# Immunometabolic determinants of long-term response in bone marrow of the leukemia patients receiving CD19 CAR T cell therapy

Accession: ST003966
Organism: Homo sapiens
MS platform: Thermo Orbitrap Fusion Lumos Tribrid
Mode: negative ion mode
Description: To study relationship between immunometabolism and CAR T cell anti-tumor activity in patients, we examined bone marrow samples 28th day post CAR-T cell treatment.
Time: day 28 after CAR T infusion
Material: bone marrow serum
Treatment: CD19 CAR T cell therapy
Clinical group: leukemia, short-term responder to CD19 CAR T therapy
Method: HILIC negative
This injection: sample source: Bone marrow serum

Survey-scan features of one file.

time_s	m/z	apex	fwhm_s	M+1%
556	293.054	7.1e5	2	-
556	233.078	6.0e5	2	-
556	227.101	4.5e5	2	-
556	236.023	2.9e5	2	-
556	320.063	2.0e5	2	-
556	302.052	1.5e5	2	-
556	572.281	1.4e5	2	-
556	315.036	1.1e5	3	-
556	146.095	7.8e4	3	-
556	228.063	7.5e4	2	-
557	369.039	7.8e5	3	7
557	265.048	3.0e5	2	-
557	488.989	8.5e4	2	-
557	111.009	7.8e5	5	-
557	470.669	6.4e5	2	41
557	196.976	3.4e5	2	-
557	196.048	3.4e5	5	-
557	114.028	1.6e5	3	-
557	173.009	1.6e5	5	-
557	88.988	1.5e5	7	-
558	97.959	4.6e5	3	-
558	252.915	3.6e5	2	-
558	196.932	3.5e5	2	-
558	195.927	3.4e5	2	-
558	176.917	3.1e5	2	-
558	176.934	1.4e5	2	-
558	314.877	1.3e5	3	-
558	175.937	1.1e5	2	-
558	265.920	1.0e5	3	-
558	330.842	9.3e4	4	-
559	79.957	4.9e5	3	-
559	114.028	1.9e5	2	-
559	218.905	1.8e5	4	-
559	113.021	1.5e5	4	-
560	336.859	3.5e5	4	-
560	238.891	2.4e5	3	-
560	275.089	1.8e5	2	-
560	358.841	1.4e5	3	-
560	219.062	8.7e4	3	-
560	456.809	8.0e4	2	-
